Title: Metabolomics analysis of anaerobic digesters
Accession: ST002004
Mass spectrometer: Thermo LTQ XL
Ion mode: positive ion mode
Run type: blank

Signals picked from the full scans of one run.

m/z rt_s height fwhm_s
242.284 965 5.7e4 325
326.068 965 2.2e4 9
197.955 965 9.9e3 28
449.216 965 9.3e3 33
257.968 965 7.4e3 10
181.979 965 6.4e3 4
158.996 965 3.3e5 23
98.975 965 2.4e4 4
219.037 965 1.3e4 61
191.022 965 1.1e4 48
305.087 965 9.9e3 18
325.072 966 3.1e4 16
164.117 966 2.7e4 6
200.034 966 8.9e3 8
165.109 967 3.4e5 4
192.141 967 7.0e4 28
109.076 967 9.6e3 16
124.087 968 1.4e4 16
324.060 969 7.3e3 18
112.895 970 1.6e4 54
101.071 971 4.3e4 24
523.302 971 1.2e4 36
277.104 971 1.0e4 5
414.321 971 7.8e3 5
455.347 971 7.6e3 5
317.989 972 1.6e4 22
158.153 972 7.8e3 8
159.015 972 7.4e3 8
104.107 973 1.2e4 30
155.154 973 1.1e4 26
83.060 973 1.1e4 21
222.005 973 9.6e3 37
286.105 973 1.6e4 20
200.042 973 1.4e4 27
302.305 973 9.7e3 10
200.105 973 7.6e3 8
158.980 973 6.0e3 6
200.019 974 3.2e4 21
286.107 974 2.0e4 20
60.045 974 1.6e4 11
288.117 974 1.5e4 34
200.014 974 9.3e3 18
278.955 974 7.7e3 25
419.276 974 7.4e3 11
164.116 975 4.4e4 25
98.975 975 2.3e4 13
256.939 976 4.5e4 178
241.528 976 2.1e4 12
325.072 976 2.0e4 7
64.015 977 1.5e5 37
164.095 977 1.0e4 11
74.096 978 2.7e5 14
81.988 978 4.5e4 46
202.056 978 7.2e3 12
185.021 978 7.0e3 17
164.128 978 6.4e3 4
139.990 979 1.3e4 9
306.264 979 7.8e3 9
164.127 979 7.7e3 8
105.042 979 6.2e3 7
183.047 980 2.9e4 13
200.028 980 2.1e4 13
77.004 980 9.6e3 14
158.996 981 2.5e5 4
166.106 981 2.0e5 56
75.100 981 8.2e3 8
164.106 981 7.1e4 12
151.096 981 1.9e4 48
289.113 981 1.1e4 44
150.094 981 1.1e4 5
307.488 981 9.9e3 8
143.994 981 9.2e3 11
112.896 983 1.4e4 7
164.096 983 1.2e4 18
212.087 984 1.0e4 32
139.991 984 1.0e4 32
164.140 985 1.7e4 16
104.107 985 1.2e4 17
201.020 985 7.9e3 11
146.980 986 2.7e4 27
167.964 986 1.3e4 62
157.974 986 1.0e4 20
193.143 986 9.2e3 26
278.955 986 6.8e3 21
101.071 987 3.6e4 20
98.975 987 2.4e4 14
268.097 987 2.3e4 5
158.986 987 1.7e4 7
120.966 987 1.5e4 84
223.010 987 8.2e3 13
180.995 987 7.2e3 12
172.133 987 6.9e3 4
164.140 988 1.6e4 12
114.091 988 1.6e4 23
165.050 988 1.1e4 52
262.042 988 7.9e3 14
218.975 988 6.1e3 13
164.106 989 8.1e4 9
286.106 989 1.6e4 13
247.454 989 1.0e4 9
305.087 989 1.0e4 22
287.117 990 1.2e5 18
158.154 990 7.9e3 12
165.109 990 3.5e5 21
164.119 990 2.2e4 7
192.052 990 1.5e4 6
307.488 990 1.3e4 31
223.005 990 9.5e3 23
75.099 990 8.6e3 15
162.989 990 7.9e3 6
325.073 991 2.6e4 16
268.098 991 2.0e4 6
326.068 991 1.7e4 12
158.987 991 1.0e4 4
81.520 991 8.3e3 7
256.947 992 1.3e4 10
419.276 992 1.0e4 9
321.131 992 8.3e3 8
88.075 993 2.0e5 177
256.949 994 1.2e4 13
163.132 994 1.1e4 27
164.091 994 8.6e3 13
268.103 995 1.5e4 42
146.094 995 1.5e4 21
256.953 995 1.1e4 22
180.105 995 8.1e3 5
98.000 995 6.9e3 16
166.106 996 2.0e5 17
358.368 996 9.0e3 20
64.015 997 1.4e5 74
77.071 997 2.2e4 56
83.060 997 1.1e4 5
206.991 998 1.8e4 13
149.117 998 9.3e3 12
60.057 998 8.3e3 7
164.107 998 1.0e5 7
59.059 998 3.2e4 6
325.073 998 2.7e4 24
146.093 998 2.3e4 6
286.119 998 2.1e4 18
164.121 998 1.4e4 33
228.494 998 8.3e3 4
207.488 998 8.2e3 8
200.105 998 7.5e3 12
109.076 999 8.6e3 8
164.140 1000 8.8e3 8
74.096 1001 2.7e5 22
243.287 1001 1.2e4 43
90.526 1001 9.2e3 8
158.996 1002 2.9e5 28
158.012 1002 1.6e5 8
114.091 1002 2.8e4 59
200.019 1002 2.6e4 10
98.975 1002 2.2e4 8
192.052 1002 1.2e4 18
502.373 1002 9.4e3 14
164.127 1003 9.4e3 9
449.216 1003 9.3e3 7
177.007 1003 8.3e3 8
141.113 1003 7.4e3 6
69.044 1003 5.8e3 5
112.896 1004 1.7e4 6
99.091 1004 1.3e4 31
81.520 1004 1.2e4 21
302.305 1004 1.0e4 8
100.112 1004 9.6e3 6
164.106 1005 1.1e5 5
200.019 1005 2.7e4 9
286.121 1005 1.9e4 24
124.095 1005 1.7e4 4
286.123 1005 1.3e4 8
200.014 1005 9.3e3 6
200.031 1005 7.0e3 4
74.096 1006 2.6e5 14
98.975 1006 2.0e4 3
193.143 1006 1.3e4 22
89.079 1006 1.2e4 6
176.139 1006 1.1e4 29
523.302 1006 9.9e3 61
157.974 1006 9.8e3 8
130.059 1006 7.6e3 16
118.086 1006 1.7e4 9
164.122 1006 1.2e4 31
255.955 1006 7.4e3 21
455.347 1006 7.3e3 10
164.120 1007 1.7e4 34
210.170 1007 7.4e3 7
200.105 1008 5.4e3 6
158.012 1010 1.2e5 5
237.944 1010 2.5e4 13
146.094 1010 2.1e4 4
213.934 1010 1.1e4 47
222.005 1010 1.1e4 46
223.005 1010 8.8e3 30
166.116 1010 8.8e3 27
77.003 1010 8.0e3 12
172.152 1010 6.3e3 10
59.061 1011 1.6e4 6
163.132 1011 1.1e4 26
212.086 1011 1.1e4 23
